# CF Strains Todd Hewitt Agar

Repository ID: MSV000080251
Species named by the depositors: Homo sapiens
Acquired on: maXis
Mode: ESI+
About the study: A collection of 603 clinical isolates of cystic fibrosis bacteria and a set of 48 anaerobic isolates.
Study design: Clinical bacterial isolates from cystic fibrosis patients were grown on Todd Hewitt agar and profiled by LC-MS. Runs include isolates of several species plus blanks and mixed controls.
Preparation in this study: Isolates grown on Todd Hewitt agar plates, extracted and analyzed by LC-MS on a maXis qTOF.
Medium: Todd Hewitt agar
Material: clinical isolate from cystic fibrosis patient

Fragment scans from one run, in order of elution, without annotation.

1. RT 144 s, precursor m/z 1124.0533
[188.069, 0.24]
[203.052, 0.58]
[205.097, 1.00]
[205.125, 0.17]
[206.096, 0.18]
[207.071, 0.14]
[227.082, 0.15]
[897.332, 0.14]
[922.012, 0.21]
[943.992, 0.40]

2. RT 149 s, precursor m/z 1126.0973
[143.076, 0.12]
[188.070, 0.97]
[189.076, 0.20]
[203.052, 0.42]
[205.096, 1.00]
[206.099, 0.27]
[452.321, 0.16]
[922.016, 0.15]
[943.997, 0.23]
[976.098, 0.13]

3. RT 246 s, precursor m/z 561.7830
[136.075, 0.53]
[217.134, 0.48]
[230.113, 1.00]
[235.143, 0.78]
[245.128, 0.26]
[263.140, 0.34]
[365.218, 0.23]
[430.715, 0.36]
[431.227, 0.20]
[431.718, 0.22]

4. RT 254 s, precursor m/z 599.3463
[197.129, 0.13]
[229.157, 0.10]
[230.110, 0.14]
[263.138, 0.55]
[264.137, 0.15]
[296.190, 0.22]
[325.184, 0.09]
[360.192, 1.00]
[361.192, 0.31]
[543.310, 0.10]

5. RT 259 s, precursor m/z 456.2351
[120.079, 0.26]
[136.075, 1.00]
[137.079, 0.25]
[199.105, 0.21]
[217.134, 0.28]
[229.122, 0.24]
[235.143, 0.54]
[236.146, 0.38]
[247.124, 0.23]
[383.226, 0.21]

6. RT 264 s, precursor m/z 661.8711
[86.095, 0.07]
[230.110, 0.08]
[242.148, 0.09]
[245.112, 1.00]
[246.116, 0.19]
[383.224, 0.06]
[397.241, 0.10]
[468.321, 0.08]
[496.310, 0.11]
[583.322, 0.19]

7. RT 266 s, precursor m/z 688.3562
[116.068, 0.23]
[213.131, 0.15]
[230.114, 1.00]
[231.116, 0.18]
[311.208, 0.15]
[337.227, 0.23]
[360.185, 0.16]
[365.217, 0.41]
[420.238, 0.14]
[502.253, 0.19]

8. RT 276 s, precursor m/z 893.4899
[115.890, 0.18]
[263.193, 0.18]
[326.180, 0.22]
[344.181, 0.52]
[344.227, 0.16]
[360.191, 1.00]
[502.457, 0.18]
[529.251, 0.18]
[838.495, 0.22]
[840.504, 0.25]

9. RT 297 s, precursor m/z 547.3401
[232.973, 0.13]
[285.167, 1.00]
[286.169, 0.17]
[300.180, 0.11]
[331.092, 0.12]
[343.209, 0.13]
[369.916, 0.12]
[370.689, 0.12]
[370.957, 0.13]
[406.974, 0.13]

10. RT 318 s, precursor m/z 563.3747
[86.099, 0.16]
[135.036, 0.14]
[166.162, 0.14]
[196.873, 0.13]
[227.973, 0.13]
[338.962, 0.16]
[388.473, 0.14]
[411.014, 0.14]
[427.038, 0.13]
[563.374, 1.00]

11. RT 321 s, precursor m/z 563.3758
[117.973, 0.17]
[179.962, 0.13]
[188.960, 0.13]
[229.154, 0.14]
[276.149, 0.14]
[291.001, 0.15]
[371.670, 0.14]
[385.926, 0.12]
[442.469, 0.12]
[563.374, 1.00]

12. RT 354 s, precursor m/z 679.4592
[117.096, 0.10]
[120.000, 0.10]
[284.955, 0.09]
[286.726, 0.09]
[290.292, 0.11]
[328.914, 0.11]
[437.199, 0.08]
[465.994, 0.09]
[567.071, 0.10]
[679.460, 1.00]

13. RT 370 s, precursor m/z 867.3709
[311.264, 0.04]
[332.656, 0.05]
[437.189, 0.06]
[442.967, 0.05]
[453.166, 1.00]
[454.169, 0.22]
[455.171, 0.12]
[730.969, 0.04]
[737.185, 0.05]
[779.936, 0.05]

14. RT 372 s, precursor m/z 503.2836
[200.072, 0.10]
[245.007, 0.13]
[309.111, 0.12]
[315.886, 0.09]
[320.902, 0.10]
[377.355, 0.11]
[399.231, 0.14]
[399.302, 0.09]
[457.269, 0.31]
[503.280, 1.00]

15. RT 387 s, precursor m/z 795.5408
[99.085, 0.15]
[117.094, 0.10]
[175.136, 0.11]
[326.169, 0.11]
[458.307, 0.11]
[474.998, 0.11]
[488.836, 0.12]
[518.890, 0.11]
[543.038, 0.14]
[795.543, 1.00]

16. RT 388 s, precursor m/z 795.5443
[158.026, 0.12]
[339.112, 0.15]
[514.799, 0.12]
[555.973, 0.11]
[599.806, 0.11]
[633.739, 0.11]
[656.764, 0.10]
[751.056, 0.12]
[775.811, 0.12]
[795.548, 1.00]

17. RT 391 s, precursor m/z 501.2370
[223.050, 0.16]
[317.145, 0.17]
[318.936, 0.10]
[335.151, 1.00]
[336.151, 0.23]
[353.164, 0.43]
[369.087, 0.15]
[372.084, 0.11]
[409.188, 0.29]
[410.189, 0.14]

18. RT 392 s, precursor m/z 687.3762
[145.006, 0.09]
[285.993, 0.08]
[317.138, 0.12]
[335.155, 0.32]
[353.168, 0.20]
[353.236, 0.10]
[375.215, 0.08]
[409.189, 1.00]
[410.191, 0.24]
[595.331, 0.15]

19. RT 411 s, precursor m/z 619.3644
[109.103, 0.16]
[115.038, 0.13]
[149.012, 0.11]
[194.014, 0.12]
[259.139, 0.11]
[402.966, 0.13]
[415.144, 0.12]
[516.172, 0.11]
[524.260, 0.11]
[619.368, 1.00]

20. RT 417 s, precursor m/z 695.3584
[162.987, 0.18]
[251.051, 0.17]
[297.144, 0.15]
[450.936, 0.18]
[473.288, 0.16]
[490.939, 0.16]
[525.227, 1.00]
[525.363, 0.23]
[526.233, 0.28]
[695.357, 0.51]

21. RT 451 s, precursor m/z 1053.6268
[123.928, 0.12]
[142.096, 0.11]
[181.063, 0.10]
[455.291, 0.17]
[549.300, 1.00]
[549.458, 0.10]
[550.304, 0.29]
[551.291, 0.15]
[561.277, 0.15]
[562.294, 0.14]

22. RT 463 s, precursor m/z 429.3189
[149.010, 0.13]
[175.094, 0.10]
[176.095, 0.12]
[184.995, 0.13]
[235.123, 0.13]
[239.149, 0.13]
[279.961, 0.11]
[329.195, 0.12]
[385.142, 0.10]
[429.317, 1.00]

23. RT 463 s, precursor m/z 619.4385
[105.072, 0.16]
[153.127, 0.20]
[176.077, 0.14]
[267.119, 0.13]
[379.173, 0.31]
[459.068, 0.16]
[495.964, 0.16]
[579.350, 0.13]
[617.357, 0.16]
[619.439, 1.00]

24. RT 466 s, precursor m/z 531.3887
[176.064, 0.14]
[201.161, 0.10]
[270.065, 0.11]
[293.172, 0.11]
[349.949, 0.11]
[373.227, 0.11]
[382.836, 0.10]
[429.264, 0.13]
[473.284, 0.11]
[531.387, 1.00]

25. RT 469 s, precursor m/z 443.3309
[123.117, 0.11]
[236.124, 0.15]
[264.898, 0.11]
[266.165, 0.13]
[283.263, 0.11]
[289.192, 0.12]
[337.693, 0.13]
[340.317, 0.28]
[366.175, 0.16]
[443.334, 1.00]

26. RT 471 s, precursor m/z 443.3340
[95.084, 0.09]
[157.083, 0.11]
[163.106, 0.09]
[182.125, 0.11]
[219.923, 0.12]
[283.257, 0.21]
[284.264, 0.10]
[340.320, 0.14]
[341.321, 0.09]
[443.333, 1.00]

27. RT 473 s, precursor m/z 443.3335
[85.069, 0.13]
[86.058, 0.13]
[95.049, 0.24]
[95.086, 0.13]
[105.063, 0.13]
[135.110, 0.12]
[189.814, 0.13]
[233.114, 0.17]
[253.178, 0.26]
[443.334, 1.00]

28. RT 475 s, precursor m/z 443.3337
[87.044, 0.15]
[131.001, 0.11]
[149.124, 0.13]
[161.130, 0.11]
[233.113, 0.35]
[234.111, 0.18]
[247.093, 0.12]
[253.179, 0.28]
[403.237, 0.11]
[443.334, 1.00]

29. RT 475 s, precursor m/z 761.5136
[201.124, 0.08]
[233.112, 1.00]
[234.117, 0.09]
[269.134, 0.08]
[293.274, 0.07]
[330.191, 0.08]
[403.241, 0.89]
[404.243, 0.15]
[461.192, 0.08]
[481.327, 0.07]

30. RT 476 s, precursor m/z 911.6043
[189.149, 0.14]
[381.250, 0.24]
[382.280, 0.19]
[403.239, 0.13]
[481.174, 0.12]
[531.206, 0.13]
[550.992, 0.12]
[553.328, 1.00]
[554.340, 0.17]
[555.341, 0.13]

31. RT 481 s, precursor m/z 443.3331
[123.115, 0.14]
[147.034, 0.12]
[211.127, 0.12]
[233.110, 0.29]
[338.823, 0.11]
[348.997, 0.12]
[369.336, 0.12]
[372.901, 0.14]
[406.730, 0.13]
[443.333, 1.00]

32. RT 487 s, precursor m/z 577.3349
[104.993, 0.11]
[233.113, 0.11]
[379.172, 1.00]
[379.215, 0.10]
[380.169, 0.26]
[381.177, 0.10]
[407.202, 0.35]
[408.204, 0.10]
[575.417, 0.10]
[577.332, 0.11]

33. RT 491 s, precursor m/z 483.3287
[88.035, 0.13]
[89.060, 0.13]
[181.159, 0.13]
[223.053, 0.18]
[225.041, 0.14]
[227.040, 0.15]
[237.075, 0.14]
[295.191, 0.16]
[396.261, 0.12]
[483.328, 1.00]

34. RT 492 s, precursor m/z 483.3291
[156.073, 0.07]
[176.063, 0.08]
[176.100, 0.07]
[211.134, 0.07]
[213.081, 0.07]
[239.170, 0.07]
[269.166, 0.09]
[295.186, 0.11]
[481.270, 0.07]
[483.328, 1.00]

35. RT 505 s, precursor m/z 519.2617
[184.887, 0.15]
[216.096, 0.13]
[243.215, 0.15]
[252.052, 0.11]
[345.209, 0.12]
[355.197, 0.11]
[360.892, 0.11]
[419.229, 0.16]
[516.425, 0.14]
[519.260, 1.00]

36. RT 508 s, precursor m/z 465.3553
[102.093, 0.27]
[134.999, 0.14]
[177.160, 0.15]
[227.139, 0.16]
[259.129, 0.15]
[311.295, 0.74]
[312.718, 0.14]
[353.231, 0.15]
[368.353, 0.51]
[465.356, 1.00]

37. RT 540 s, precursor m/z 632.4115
[134.049, 0.16]
[207.140, 0.14]
[264.119, 0.14]
[348.136, 0.23]
[396.087, 0.14]
[572.384, 0.22]
[573.385, 0.18]
[575.352, 0.16]
[630.397, 0.20]
[632.413, 1.00]

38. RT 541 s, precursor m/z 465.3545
[149.098, 0.06]
[150.099, 0.05]
[158.101, 0.06]
[191.125, 0.07]
[197.814, 0.06]
[353.225, 0.10]
[414.945, 0.06]
[462.418, 0.06]
[463.332, 0.06]
[465.354, 1.00]

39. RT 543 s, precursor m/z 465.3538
[162.103, 0.07]
[190.123, 0.06]
[191.105, 0.15]
[284.275, 0.08]
[331.215, 0.06]
[353.228, 0.08]
[407.271, 0.06]
[460.893, 0.06]
[463.350, 0.06]
[465.355, 1.00]

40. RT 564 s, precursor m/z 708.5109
[495.264, 0.51]
[496.271, 0.34]
[551.328, 0.84]
[552.331, 0.36]
[564.501, 0.17]
[565.515, 0.18]
[607.391, 1.00]
[608.395, 0.40]
[663.451, 0.76]
[664.457, 0.37]

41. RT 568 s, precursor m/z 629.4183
[175.039, 0.62]
[200.122, 0.64]
[211.095, 0.95]
[308.151, 0.95]
[364.219, 0.96]
[449.708, 0.64]
[456.301, 0.68]
[559.362, 0.73]
[626.554, 0.71]
[627.552, 1.00]

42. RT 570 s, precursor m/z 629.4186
[215.126, 0.72]
[224.072, 0.71]
[273.045, 0.70]
[293.176, 1.00]
[297.071, 0.69]
[352.310, 0.76]
[364.249, 0.77]
[539.346, 0.72]
[568.419, 0.83]
[577.146, 0.73]

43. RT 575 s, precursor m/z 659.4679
[224.060, 0.13]
[231.779, 0.13]
[388.246, 0.13]
[399.128, 0.17]
[413.266, 0.13]
[439.206, 0.26]
[495.264, 1.00]
[551.329, 0.68]
[607.388, 0.73]
[659.465, 0.29]

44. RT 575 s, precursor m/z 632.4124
[101.062, 0.23]
[204.076, 0.21]
[248.129, 0.32]
[293.172, 0.29]
[308.151, 0.21]
[355.068, 0.25]
[380.215, 0.23]
[403.197, 0.30]
[476.294, 0.24]
[632.406, 1.00]

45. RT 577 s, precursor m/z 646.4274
[184.887, 0.10]
[223.099, 0.17]
[234.143, 0.13]
[280.152, 0.17]
[400.248, 0.11]
[459.261, 0.15]
[462.708, 0.14]
[586.406, 0.16]
[589.381, 0.11]
[646.427, 1.00]

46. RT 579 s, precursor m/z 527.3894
[135.115, 0.15]
[177.117, 0.12]
[189.165, 0.12]
[347.810, 0.12]
[386.200, 0.13]
[427.264, 0.14]
[525.226, 0.20]
[525.288, 0.17]
[525.536, 0.13]
[527.390, 1.00]

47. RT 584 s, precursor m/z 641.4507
[204.130, 0.15]
[335.194, 0.18]
[366.215, 0.16]
[387.236, 0.15]
[412.254, 0.20]
[472.263, 0.24]
[477.321, 1.00]
[478.316, 0.32]
[618.417, 0.17]
[641.447, 0.57]

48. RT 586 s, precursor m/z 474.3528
[127.083, 0.09]
[153.056, 0.31]
[184.896, 0.11]
[186.013, 0.09]
[255.021, 0.09]
[362.229, 0.31]
[363.240, 0.13]
[364.228, 0.12]
[365.200, 0.13]
[474.354, 1.00]

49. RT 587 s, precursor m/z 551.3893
[193.120, 0.12]
[211.130, 0.19]
[236.128, 0.19]
[263.172, 0.11]
[363.248, 0.41]
[381.260, 1.00]
[382.263, 0.17]
[391.278, 0.19]
[414.268, 0.19]
[551.390, 0.88]

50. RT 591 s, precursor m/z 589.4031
[189.162, 0.09]
[190.126, 0.08]
[199.129, 1.00]
[200.132, 0.08]
[301.143, 0.08]
[378.232, 0.09]
[413.259, 0.09]
[481.304, 0.08]
[497.273, 0.10]
[587.545, 0.10]

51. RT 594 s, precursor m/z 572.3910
[89.060, 0.15]
[175.122, 0.14]
[248.127, 0.16]
[266.140, 0.21]
[297.928, 0.17]
[400.249, 0.14]
[460.272, 0.32]
[461.271, 0.15]
[512.359, 0.30]
[572.394, 1.00]

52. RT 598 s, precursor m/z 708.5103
[495.265, 0.39]
[496.270, 0.29]
[551.327, 0.70]
[552.326, 0.33]
[564.500, 0.22]
[607.390, 1.00]
[608.393, 0.29]
[663.451, 0.82]
[664.458, 0.51]
[665.453, 0.25]

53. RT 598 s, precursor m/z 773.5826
[117.089, 0.30]
[175.133, 0.33]
[195.001, 0.19]
[215.150, 0.20]
[219.173, 0.39]
[221.225, 0.20]
[233.213, 0.18]
[255.157, 0.30]
[291.207, 0.19]
[773.584, 1.00]

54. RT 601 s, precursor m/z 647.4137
[168.923, 0.15]
[184.889, 0.18]
[217.124, 0.20]
[235.132, 0.18]
[294.354, 0.13]
[367.321, 0.12]
[447.300, 0.12]
[536.281, 0.18]
[645.488, 0.28]
[647.409, 1.00]

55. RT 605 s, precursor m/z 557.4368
[184.886, 0.08]
[218.914, 0.08]
[249.106, 0.10]
[284.809, 0.08]
[327.305, 0.09]
[372.195, 0.09]
[375.177, 0.10]
[457.311, 0.11]
[468.706, 0.09]
[557.439, 1.00]

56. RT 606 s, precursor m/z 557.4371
[132.107, 0.12]
[134.084, 0.10]
[135.117, 0.10]
[149.017, 0.12]
[157.080, 0.12]
[357.257, 0.11]
[457.274, 0.12]
[554.643, 0.10]
[555.437, 0.10]
[557.437, 1.00]

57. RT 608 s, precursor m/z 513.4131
[233.116, 0.03]
[252.159, 0.03]
[336.803, 0.03]
[414.658, 0.03]
[425.414, 0.02]
[444.940, 0.02]
[450.396, 0.02]
[465.158, 0.03]
[475.267, 0.02]
[513.413, 1.00]

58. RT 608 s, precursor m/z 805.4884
[415.173, 1.00]
[416.177, 0.25]
[417.188, 0.12]
[471.241, 0.51]
[527.303, 0.45]
[528.301, 0.31]
[530.309, 0.12]
[563.226, 0.23]
[638.297, 0.11]
[731.409, 0.11]

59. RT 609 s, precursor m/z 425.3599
[107.087, 0.03]
[220.121, 0.04]
[260.992, 0.03]
[286.256, 0.03]
[299.172, 0.03]
[325.330, 0.03]
[365.366, 0.03]
[408.335, 0.03]
[409.368, 0.03]
[425.359, 1.00]

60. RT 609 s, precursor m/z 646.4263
[87.044, 0.32]
[163.173, 0.28]
[177.121, 0.33]
[228.147, 0.27]
[341.184, 0.26]
[371.252, 0.30]
[608.523, 0.29]
[608.621, 0.26]
[643.914, 0.31]
[646.434, 1.00]

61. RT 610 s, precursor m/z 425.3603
[87.903, 0.03]
[162.047, 0.03]
[184.885, 0.03]
[187.156, 0.03]
[212.107, 0.03]
[224.880, 0.04]
[252.920, 0.03]
[268.206, 0.03]
[343.302, 0.03]
[425.361, 1.00]

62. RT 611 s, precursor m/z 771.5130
[175.133, 0.26]
[175.155, 0.18]
[186.113, 0.16]
[203.132, 0.16]
[251.153, 0.16]
[258.164, 0.22]
[287.181, 0.32]
[334.167, 0.27]
[769.505, 0.27]
[771.519, 1.00]

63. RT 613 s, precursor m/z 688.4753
[251.089, 0.10]
[280.147, 0.12]
[288.129, 0.13]
[308.151, 0.21]
[516.315, 0.10]
[551.511, 0.13]
[576.353, 0.14]
[685.433, 0.56]
[686.448, 0.40]
[688.472, 1.00]

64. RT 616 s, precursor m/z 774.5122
[299.079, 0.06]
[306.176, 0.09]
[603.358, 0.06]
[708.455, 0.09]
[712.477, 0.10]
[714.487, 0.16]
[715.493, 0.09]
[765.294, 0.06]
[772.499, 0.13]
[774.511, 1.00]

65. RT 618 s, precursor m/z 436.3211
[140.977, 0.11]
[156.090, 0.14]
[176.069, 0.12]
[184.888, 0.20]
[214.020, 0.12]
[267.172, 0.13]
[381.391, 0.14]
[399.216, 0.13]
[434.412, 0.12]
[436.324, 1.00]

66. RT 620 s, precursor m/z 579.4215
[175.037, 0.16]
[184.892, 0.22]
[346.269, 0.16]
[381.258, 0.20]
[382.258, 0.18]
[391.279, 0.22]
[409.293, 0.34]
[410.291, 0.18]
[576.822, 0.16]
[579.418, 1.00]

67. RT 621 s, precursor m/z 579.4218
[117.098, 0.16]
[197.082, 0.13]
[211.127, 0.20]
[262.104, 0.19]
[381.258, 0.20]
[391.277, 0.15]
[409.293, 0.30]
[411.298, 0.17]
[577.396, 0.19]
[579.422, 1.00]

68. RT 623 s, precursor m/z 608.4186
[140.075, 0.37]
[225.078, 0.57]
[282.294, 0.38]
[348.233, 0.37]
[435.273, 0.37]
[473.291, 0.43]
[495.290, 0.80]
[605.401, 0.76]
[606.405, 0.53]
[608.419, 1.00]

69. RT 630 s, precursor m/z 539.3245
[135.004, 0.11]
[188.106, 0.10]
[254.104, 0.11]
[281.293, 0.24]
[282.277, 1.00]
[283.277, 0.19]
[284.281, 0.11]
[299.309, 0.10]
[339.746, 0.11]
[497.278, 0.17]

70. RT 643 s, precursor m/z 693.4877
[203.125, 0.19]
[363.251, 0.19]
[381.254, 0.26]
[505.345, 0.20]
[506.343, 0.20]
[523.354, 0.38]
[524.370, 0.20]
[549.486, 0.23]
[691.452, 0.29]
[693.487, 1.00]

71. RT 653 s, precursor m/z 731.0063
[132.100, 0.46]
[157.122, 0.68]
[175.128, 0.50]
[206.138, 1.00]
[215.166, 0.98]
[686.442, 0.51]
[727.462, 0.67]
[728.462, 0.48]
[728.849, 0.51]
[729.486, 0.64]

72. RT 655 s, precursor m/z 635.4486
[176.069, 0.06]
[226.954, 0.07]
[521.306, 0.13]
[523.322, 0.18]
[524.331, 0.07]
[552.295, 0.06]
[632.392, 0.08]
[633.435, 0.56]
[633.503, 0.11]
[635.447, 1.00]

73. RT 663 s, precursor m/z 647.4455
[190.122, 0.29]
[211.061, 0.22]
[286.145, 0.35]
[304.152, 0.30]
[322.172, 0.32]
[350.160, 0.21]
[462.285, 0.40]
[535.327, 0.26]
[536.366, 0.22]
[647.440, 1.00]

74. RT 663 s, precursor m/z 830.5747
[90.981, 0.20]
[215.161, 0.18]
[218.920, 0.25]
[229.148, 0.28]
[261.008, 0.19]
[283.260, 0.18]
[463.993, 0.18]
[496.329, 0.18]
[828.562, 0.26]
[830.579, 1.00]

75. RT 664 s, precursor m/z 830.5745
[176.066, 0.21]
[226.953, 0.32]
[249.118, 0.17]
[258.170, 0.18]
[280.882, 0.16]
[285.099, 0.17]
[319.205, 0.16]
[770.550, 0.16]
[828.563, 0.32]
[830.580, 1.00]

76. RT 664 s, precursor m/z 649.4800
[175.033, 0.13]
[193.049, 0.18]
[211.060, 0.24]
[212.064, 0.15]
[226.946, 0.14]
[229.070, 0.22]
[286.142, 0.36]
[304.150, 0.13]
[535.316, 0.14]
[647.451, 1.00]

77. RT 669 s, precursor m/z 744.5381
[87.042, 0.17]
[195.004, 0.15]
[226.957, 0.21]
[262.150, 0.17]
[330.937, 0.16]
[336.935, 0.16]
[367.364, 0.16]
[741.507, 0.15]
[742.525, 0.18]
[744.536, 1.00]

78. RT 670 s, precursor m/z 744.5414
[229.076, 0.12]
[242.116, 0.12]
[243.941, 0.13]
[306.246, 0.12]
[308.144, 0.13]
[452.284, 0.15]
[615.488, 0.13]
[711.178, 0.13]
[742.521, 0.35]
[744.537, 1.00]

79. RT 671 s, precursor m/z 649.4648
[211.062, 0.10]
[213.076, 0.17]
[214.078, 0.07]
[243.940, 0.08]
[477.311, 0.11]
[535.331, 0.17]
[537.342, 0.22]
[647.445, 0.54]
[647.522, 0.07]
[649.466, 1.00]

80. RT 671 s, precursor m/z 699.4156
[158.967, 0.13]
[162.998, 0.14]
[200.114, 0.11]
[226.951, 0.24]
[284.838, 0.12]
[316.117, 0.11]
[363.162, 0.12]
[464.109, 0.11]
[645.364, 0.11]
[699.414, 1.00]

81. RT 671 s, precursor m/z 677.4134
[158.965, 0.17]
[167.076, 0.15]
[175.034, 0.27]
[280.996, 0.16]
[311.005, 0.15]
[385.205, 0.17]
[471.275, 0.18]
[483.545, 0.15]
[652.437, 0.17]
[677.412, 1.00]

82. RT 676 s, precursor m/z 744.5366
[206.134, 0.06]
[305.169, 0.07]
[308.152, 0.06]
[554.395, 0.07]
[572.395, 0.08]
[632.412, 0.09]
[684.522, 0.16]
[741.705, 0.08]
[742.530, 0.18]
[744.537, 1.00]

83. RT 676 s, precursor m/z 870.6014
[145.084, 0.83]
[200.122, 1.00]
[203.127, 0.60]
[229.146, 0.73]
[235.158, 0.81]
[258.160, 0.62]
[293.202, 0.44]
[345.719, 0.48]
[591.394, 0.53]
[867.633, 0.51]

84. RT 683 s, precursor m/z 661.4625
[148.941, 0.19]
[158.962, 0.17]
[176.079, 0.19]
[377.191, 0.18]
[546.371, 0.48]
[549.336, 0.19]
[559.437, 0.18]
[658.504, 0.32]
[659.496, 0.25]
[661.464, 1.00]

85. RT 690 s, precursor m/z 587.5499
[176.064, 0.09]
[184.889, 0.12]
[226.947, 0.11]
[258.957, 0.09]
[318.873, 0.10]
[320.856, 0.10]
[331.136, 0.11]
[364.895, 0.09]
[582.773, 0.09]
[587.546, 1.00]

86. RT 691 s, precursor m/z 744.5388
[146.023, 0.16]
[204.056, 0.14]
[214.911, 0.13]
[365.195, 0.14]
[369.887, 0.17]
[572.420, 0.15]
[669.400, 0.19]
[683.506, 0.17]
[742.526, 0.23]
[744.536, 1.00]

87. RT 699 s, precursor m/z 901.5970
[87.044, 0.38]
[175.131, 0.24]
[200.121, 0.59]
[203.124, 0.34]
[226.958, 0.26]
[229.142, 0.41]
[261.170, 0.28]
[899.127, 0.32]
[899.614, 0.57]
[901.599, 1.00]

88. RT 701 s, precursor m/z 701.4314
[158.965, 0.09]
[163.018, 0.08]
[174.060, 0.08]
[226.952, 0.09]
[258.145, 0.07]
[258.941, 0.08]
[294.938, 0.11]
[698.948, 0.12]
[699.455, 0.07]
[701.430, 1.00]

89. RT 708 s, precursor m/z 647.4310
[117.091, 0.14]
[208.946, 0.11]
[295.179, 0.11]
[389.398, 0.10]
[586.448, 0.11]
[608.420, 1.00]
[608.500, 0.11]
[609.423, 0.41]
[609.503, 0.12]
[647.432, 0.28]

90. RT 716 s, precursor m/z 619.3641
[175.955, 0.16]
[176.100, 0.18]
[208.165, 0.24]
[208.937, 0.17]
[216.922, 0.18]
[241.920, 0.18]
[301.908, 0.16]
[553.028, 0.19]
[616.592, 0.24]
[619.364, 1.00]

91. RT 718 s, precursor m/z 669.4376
[132.103, 0.15]
[158.963, 0.16]
[226.952, 0.55]
[287.185, 0.15]
[293.734, 0.19]
[298.970, 0.15]
[519.266, 0.15]
[534.005, 0.17]
[666.804, 0.15]
[669.435, 1.00]

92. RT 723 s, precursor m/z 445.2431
[121.105, 0.14]
[125.019, 0.13]
[130.163, 0.13]
[175.063, 0.12]
[176.068, 0.18]
[182.892, 0.12]
[353.218, 0.12]
[399.251, 0.15]
[443.331, 0.22]
[445.239, 1.00]

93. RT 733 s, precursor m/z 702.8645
[176.070, 0.19]
[200.122, 0.14]
[226.952, 1.00]
[243.935, 0.13]
[329.233, 0.14]
[463.398, 0.14]
[645.375, 0.20]
[646.377, 0.14]
[647.364, 0.15]
[699.433, 0.15]

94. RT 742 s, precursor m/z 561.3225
[90.975, 0.30]
[158.962, 0.17]
[172.030, 0.14]
[218.924, 0.15]
[220.953, 0.16]
[516.366, 0.18]
[559.378, 1.00]
[559.512, 0.78]
[559.596, 0.16]
[561.321, 0.57]

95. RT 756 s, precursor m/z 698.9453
[87.046, 0.21]
[200.944, 0.13]
[203.123, 0.15]
[226.951, 1.00]
[326.014, 0.15]
[344.865, 0.14]
[362.928, 0.25]
[430.910, 0.38]
[450.876, 0.15]
[530.876, 0.13]

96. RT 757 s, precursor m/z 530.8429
[158.964, 0.34]
[176.064, 0.15]
[184.885, 0.14]
[200.951, 0.32]
[226.951, 1.00]
[227.952, 0.22]
[239.980, 0.15]
[243.956, 0.14]
[406.994, 0.14]
[528.936, 0.14]

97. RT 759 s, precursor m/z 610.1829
[221.083, 0.34]
[239.092, 0.40]
[281.048, 0.31]
[282.050, 0.28]
[285.007, 0.43]
[286.008, 0.33]
[299.063, 0.61]
[355.068, 1.00]
[356.074, 0.32]
[357.070, 0.31]

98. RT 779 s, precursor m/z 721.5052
[181.044, 0.06]
[216.923, 0.09]
[226.950, 0.12]
[227.960, 0.06]
[572.775, 0.06]
[577.517, 0.10]
[607.387, 0.08]
[663.453, 0.10]
[685.433, 1.00]
[686.438, 0.08]

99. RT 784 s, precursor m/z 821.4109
[158.113, 0.07]
[159.112, 0.07]
[412.854, 0.08]
[537.405, 0.07]
[685.434, 1.00]
[686.052, 0.07]
[686.437, 0.68]
[686.599, 0.06]
[687.443, 0.18]
[749.503, 0.09]

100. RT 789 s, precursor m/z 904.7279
[226.951, 0.19]
[241.180, 0.13]
[242.284, 1.00]
[243.286, 0.24]
[244.169, 0.14]
[430.918, 0.10]
[551.329, 0.12]
[607.390, 0.15]
[663.450, 0.13]
[664.456, 0.11]

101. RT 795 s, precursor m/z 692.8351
[216.923, 0.20]
[226.951, 1.00]
[280.267, 0.22]
[313.270, 0.20]
[549.487, 0.61]
[550.490, 0.42]
[551.333, 0.24]
[551.500, 0.34]
[552.503, 0.28]
[663.447, 0.21]

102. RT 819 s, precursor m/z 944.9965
[261.953, 0.67]
[636.861, 0.66]
[676.975, 0.86]
[694.974, 0.97]
[726.178, 0.80]
[752.910, 0.65]
[764.331, 0.68]
[775.401, 0.68]
[900.682, 0.74]
[944.992, 1.00]

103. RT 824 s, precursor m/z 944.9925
[442.076, 0.45]
[533.403, 0.42]
[711.654, 0.43]
[726.462, 0.70]
[728.688, 0.44]
[747.036, 0.40]
[753.712, 0.50]
[777.795, 0.46]
[849.682, 0.42]
[945.003, 1.00]
